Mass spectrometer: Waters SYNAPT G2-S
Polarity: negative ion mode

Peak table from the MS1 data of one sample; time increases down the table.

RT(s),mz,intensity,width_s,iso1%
64,285.022,9.4e2,8,-
64,275.032,8.5e2,3,-
64,124.988,5.7e2,7,-
64,239.066,5.7e2,4,-
64,187.109,4.6e2,6,-
64,71.014,4.5e2,4,-
64,145.015,4.2e2,7,-
64,381.139,3.3e2,4,-
65,92.026,2.7e3,5,-
65,359.163,2.6e3,7,-
65,297.052,2.1e3,3,-
65,331.091,1.7e3,5,-
65,302.136,1.6e3,3,-
65,320.043,1.2e3,6,-
65,299.068,1.1e3,5,-
65,347.024,8.3e2,5,-
65,329.146,5.5e2,4,-
65,232.975,5.4e2,6,-
65,307.033,4.2e2,5,-
65,414.040,3.8e2,5,-
65,291.996,3.3e2,10,-
65,366.052,3.2e2,6,-
65,129.019,2.9e2,8,-
66,309.046,1.5e3,5,-
66,351.100,7.4e2,11,-
66,338.087,4.3e2,6,-
66,349.084,4.0e2,8,-
66,362.023,3.4e2,9,-
68,292.080,2.5e3,13,-
68,240.995,1.9e3,8,-
68,353.008,8.1e2,7,-
68,280.984,7.9e2,4,-
68,322.022,5.2e2,7,-
68,298.024,4.5e2,9,-
68,318.061,3.8e2,13,-
68,304.062,3.6e2,6,-
68,219.014,3.6e2,7,-
69,308.983,1.6e3,5,-
69,134.048,5.0e2,4,-
69,450.036,3.6e2,7,-
69,242.064,3.5e2,5,-
69,369.099,3.3e2,7,-
69,422.070,2.9e2,7,-
70,157.012,9.6e2,7,-
70,332.005,4.5e2,9,-
70,292.987,4.1e2,9,-
71,174.956,2.0e3,14,-
71,226.015,1.1e3,6,-
71,333.032,8.4e2,5,-
71,468.099,5.1e2,5,-
71,103.040,4.2e2,17,-
71,182.025,3.2e2,4,-
72,200.056,1.4e3,7,-
72,316.948,8.6e2,12,-
72,401.020,7.2e2,5,-
72,306.094,6.7e2,7,-
72,194.905,6.4e2,14,-
72,110.025,6.0e2,6,-
72,311.049,4.8e2,4,-
72,215.052,4.4e2,6,-
72,541.985,4.2e2,7,-
72,259.022,3.2e2,7,-
72,360.067,3.1e2,16,-
72,96.970,2.9e2,19,-
73,473.998,9.8e2,5,-
73,399.993,7.8e2,7,-
73,171.027,7.3e2,5,-
73,303.009,5.8e2,9,-
73,347.976,4.1e2,7,-
73,429.070,4.0e2,5,-
73,237.037,3.4e2,8,-
74,338.023,2.4e3,7,11
74,427.086,2.4e3,4,25
74,406.010,1.9e3,7,9
74,119.050,1.3e3,5,-
74,238.025,1.1e3,6,-
74,310.024,9.2e2,6,-
74,473.091,8.6e2,4,-
74,233.087,8.6e2,8,-
74,467.979,8.2e2,5,-
74,264.019,7.5e2,8,-
74,563.060,6.8e2,4,-
74,300.023,5.8e2,8,-
74,327.063,5.7e2,13,-
74,535.965,5.2e2,6,-
74,382.049,5.2e2,11,-
74,495.072,4.7e2,6,-
74,343.988,4.7e2,6,-
74,316.042,4.6e2,8,-
74,347.980,4.3e2,9,-
74,293.082,4.0e2,14,-
74,421.074,4.0e2,6,-
74,505.029,3.9e2,7,-
74,541.076,3.5e2,4,-
74,415.963,3.1e2,12,-
74,232.924,2.9e2,10,-
75,263.097,6.4e2,6,-
75,559.087,5.2e2,5,-
75,395.113,4.7e2,3,-
75,93.035,4.5e2,11,-
75,470.129,4.4e2,8,-
75,553.069,2.9e2,6,-
75,362.019,2.8e2,5,-
76,423.111,1.4e3,5,-
76,486.218,1.2e3,4,-
76,401.130,8.3e2,6,-
76,358.048,3.1e2,10,-
77,283.127,1.4e3,5,-
77,224.024,9.4e2,6,-
77,304.103,5.4e2,12,-
77,130.051,5.0e2,8,-
77,147.069,5.0e2,8,-
77,281.111,4.9e2,12,-
77,463.163,4.1e2,10,-
77,279.994,3.5e2,25,-
77,304.072,3.1e2,13,-
79,198.040,3.6e2,6,-
80,248.960,1.3e3,6,-
80,464.007,7.3e2,6,-
80,180.973,6.2e2,13,-
80,538.010,4.7e2,7,-
80,691.090,3.3e2,10,-
81,378.077,4.0e2,10,-
81,148.899,3.0e2,9,-
81,408.000,2.8e2,9,-
82,230.012,5.8e2,24,-
82,929.248,4.4e2,5,-
83,583.299,1.6e3,6,30
83,566.198,1.1e3,16,-
83,878.367,1.0e3,6,27
83,315.101,8.2e2,10,-
83,599.272,7.6e2,4,31
83,190.044,6.7e2,8,-
83,277.084,6.5e2,20,-
83,889.452,5.8e2,6,-
83,562.185,4.9e2,10,-
83,650.155,4.5e2,5,-
83,1031.437,3.8e2,6,-
83,605.292,3.7e2,4,-
83,477.097,3.7e2,16,-
83,316.107,3.6e2,10,-
83,299.138,3.5e2,8,-
83,395.178,3.3e2,12,-
83,329.156,3.3e2,18,-
83,752.350,3.2e2,6,-
83,414.247,3.1e2,6,-
83,477.181,3.1e2,8,-
83,335.104,3.0e2,15,-
84,742.391,2.8e3,5,32
84,446.195,2.3e3,7,31
84,810.379,2.1e3,6,33
84,361.106,2.1e3,11,18
84,256.117,2.1e3,7,-
84,725.291,1.9e3,9,38
84,498.210,1.7e3,7,13
84,188.046,1.6e3,16,-
84,651.287,1.2e3,9,33
84,895.470,1.2e3,5,28
84,804.362,9.7e2,5,45
84,963.456,9.7e2,4,40
84,736.376,9.3e2,5,-
84,719.273,8.9e2,9,34
84,250.046,7.9e2,19,-
84,425.102,6.0e2,7,-
84,872.347,5.8e2,5,48
84,667.257,5.4e2,7,59
84,787.259,5.2e2,7,47
84,735.245,4.9e2,9,-
84,548.253,4.6e2,9,-
84,820.337,4.5e2,4,-
84,957.440,4.5e2,9,-
84,301.119,4.4e2,10,-
84,582.169,4.2e2,7,22
84,494.198,4.2e2,10,-
84,411.091,4.1e2,8,-
84,940.335,3.8e2,11,-
84,499.211,3.6e2,13,-
84,646.161,3.4e2,11,-
84,1110.512,3.0e2,4,-
84,403.122,3.0e2,12,-
85,514.182,7.1e2,7,21
85,327.100,5.3e2,14,-
85,861.264,4.2e2,12,-
85,855.246,4.1e2,9,-
85,281.001,4.1e2,7,-
85,272.019,3.6e2,13,-
85,616.242,3.4e2,4,-
85,497.080,3.4e2,21,-
85,1025.425,3.2e2,8,-
86,708.189,1.2e3,9,-
86,793.277,9.8e2,10,-
86,634.185,8.5e2,15,-
86,702.172,5.3e2,17,-
86,411.087,4.8e2,12,-
86,578.179,4.2e2,7,38
86,429.094,4.1e2,19,-
87,481.109,9.5e2,20,-
87,240.871,3.4e2,20,-
87,650.160,3.2e2,11,-
88,487.126,2.7e3,21,-
88,413.121,1.2e3,18,-
88,549.096,8.8e2,21,-
88,325.108,7.3e2,5,-
88,770.155,4.2e2,8,-
88,685.071,3.9e2,14,-
88,200.079,3.3e2,18,-
88,186.023,3.1e2,20,-
90,396.020,8.3e2,15,-
90,464.010,5.9e2,9,-
90,531.993,4.2e2,8,-
91,402.037,1.6e3,16,-
91,493.087,3.2e2,10,-
91,250.015,3.0e2,23,-
92,276.018,7.6e2,21,-
92,617.084,5.6e2,14,-
92,726.302,4.9e2,8,-
92,565.066,3.7e2,11,-
92,557.127,3.4e2,11,-
93,640.202,1.5e3,16,-
93,346.138,6.9e2,15,-
93,415.205,6.8e2,11,-
93,340.015,5.6e2,22,-
93,787.266,3.1e2,6,-
94,573.222,1.6e3,5,32
94,488.135,1.5e3,7,27
94,555.113,1.3e3,21,-
94,135.031,1.3e3,9,-
94,641.211,1.2e3,7,-
94,709.199,7.8e2,9,46
94,742.391,6.9e2,4,-
94,776.176,5.9e2,16,78
94,565.072,3.7e2,20,-
94,879.368,3.3e2,14,-
94,397.033,3.2e2,15,-
94,567.207,2.9e2,11,-
94,947.365,2.8e2,4,-
95,556.122,1.1e3,9,-
95,623.100,1.0e3,13,60
95,224.057,9.3e2,6,-
95,691.085,6.5e2,11,66
95,557.134,6.4e2,3,-
95,325.032,4.7e2,9,-
95,397.028,4.4e2,9,-
95,409.109,4.4e2,16,-
95,862.272,4.2e2,15,-
95,324.020,3.1e2,12,-
95,618.097,3.0e2,9,-
96,266.062,1.4e3,24,-
96,199.078,1.4e3,23,-
96,328.033,1.4e3,13,-
96,325.999,6.5e2,22,-
96,403.048,6.3e2,6,-
96,539.020,4.7e2,8,-
97,470.023,8.8e2,15,-
97,538.012,7.5e2,13,-
97,471.034,5.7e2,11,-
97,605.999,4.8e2,6,-
97,271.036,4.0e2,3,-
97,599.979,3.9e2,9,-
98,430.134,3.0e2,18,-
99,282.084,5.1e2,8,-
99,350.075,3.1e2,8,-
99,673.986,3.1e2,26,-
101,446.902,6.5e2,5,-
101,292.987,2.9e2,32,-
102,194.906,9.6e2,43,-
102,456.898,4.2e2,18,-
103,360.913,5.1e2,40,-
103,430.840,4.1e2,7,-
104,166.911,7.0e2,16,-
105,237.091,8.0e2,10,-
105,430.838,4.0e2,39,-
105,190.929,3.4e2,7,-
106,534.841,4.4e2,28,-
106,254.916,4.3e2,36,-
106,351.058,3.7e2,8,-
106,238.933,3.1e2,11,-
106,248.908,2.8e2,11,-
107,224.939,6.8e2,40,-
107,238.869,3.3e2,11,-
108,330.115,4.1e2,9,-
108,330.915,3.3e2,36,-
108,248.911,2.8e2,27,-
109,186.939,4.3e2,14,-
109,308.099,3.9e2,20,-
109,145.051,3.5e2,13,-
110,339.033,3.9e2,8,-
110,251.079,3.3e2,9,-
112,361.015,3.4e2,6,-
113,310.931,1.5e3,32,11
113,150.916,6.6e2,38,-
113,240.911,5.1e2,35,-
113,256.910,3.2e2,22,-
113,228.893,3.0e2,19,-
114,266.089,3.0e2,10,-
115,330.880,5.8e2,30,-
115,722.833,2.9e2,28,-
116,322.913,4.6e2,16,-
117,267.096,4.9e2,11,-
117,358.875,3.8e2,15,-
117,466.889,3.2e2,42,-
118,186.929,5.5e2,32,-
118,654.846,4.2e2,26,-
118,392.886,3.9e2,27,-
118,434.918,2.9e2,31,-
119,602.831,3.5e2,12,-
120,518.869,8.0e2,30,-
120,466.855,4.0e2,22,-
120,314.908,3.3e2,27,-
121,306.919,4.7e2,18,-
121,592.873,3.8e2,19,-
121,388.915,3.0e2,18,-
121,702.787,2.9e2,9,-
121,634.792,2.9e2,10,-
123,254.926,8.4e2,21,-
123,317.952,4.6e2,10,-
123,148.900,4.0e2,32,-
123,198.041,3.9e2,15,-
123,258.917,3.0e2,9,-
124,450.882,9.1e2,40,20
124,446.906,8.9e2,34,-
124,298.943,7.0e2,37,-
124,292.926,5.4e2,34,-
124,566.815,2.9e2,22,-
125,242.944,2.4e3,42,-
125,382.895,6.5e2,27,-
125,582.880,6.0e2,34,-
125,178.933,4.2e2,22,-
125,654.843,3.6e2,19,-
125,580.838,3.2e2,12,-
125,498.828,3.0e2,18,-
126,452.922,1.8e3,37,-
126,520.910,1.3e3,34,-
126,102.957,3.9e2,26,-
126,228.892,3.2e2,12,-
127,456.900,6.6e2,10,-
127,238.931,4.5e2,25,-
127,440.890,4.4e2,11,-
127,650.867,4.4e2,10,-
127,254.918,4.1e2,10,-
127,351.054,3.7e2,8,-
127,321.857,3.4e2,39,-
127,398.902,3.0e2,17,-
128,384.935,1.9e3,40,-
129,378.918,1.6e3,40,-
129,304.914,6.2e2,18,-
129,586.857,6.2e2,37,22
129,430.841,3.7e2,18,-
129,460.836,3.4e2,6,-
129,534.846,2.9e2,10,-
130,398.867,6.7e2,29,-
130,656.884,4.3e2,13,-
130,428.901,3.8e2,28,-
130,290.949,3.4e2,30,-
130,352.919,3.0e2,34,-
131,514.893,7.3e2,38,-
131,244.886,3.7e2,18,-
131,284.068,3.2e2,5,-
131,548.103,3.0e2,5,-
132,588.897,9.0e2,35,-
132,289.886,5.4e2,49,-
132,366.929,4.7e2,38,-
132,524.886,4.5e2,34,-
132,134.047,4.3e2,5,-
132,444.866,3.8e2,15,-
134,195.912,2.9e2,40,-
135,441.024,5.5e2,12,-
136,272.882,4.4e2,12,-
137,513.964,3.1e2,26,-
138,369.037,7.2e2,26,-
138,151.026,4.4e2,10,-
139,707.974,4.9e2,5,-
139,301.050,2.9e2,10,-
140,606.181,1.1e3,5,24
140,538.193,7.9e2,6,-
140,134.048,7.6e2,10,-
140,742.153,6.5e2,6,-
140,224.028,5.9e2,10,-
140,429.075,4.4e2,5,-
140,284.030,4.3e2,14,-
140,263.997,3.6e2,17,-
140,618.069,3.2e2,6,-
140,423.986,2.9e2,7,-
140,821.027,2.8e2,9,-
141,759.051,5.9e2,10,30
141,810.143,4.6e2,11,-
141,353.140,4.5e2,6,-
141,373.993,3.8e2,24,-
141,266.090,3.7e2,9,-
141,278.052,3.4e2,7,-
142,571.995,1.4e3,25,20
142,245.116,3.0e2,6,-
143,267.096,6.3e2,7,-
145,408.153,3.2e2,7,-
147,705.929,3.5e2,27,-
147,322.906,2.9e2,10,-
149,518.871,4.8e2,7,-
150,633.966,7.3e2,26,-
150,441.986,3.0e2,20,-
151,498.996,3.2e2,24,-
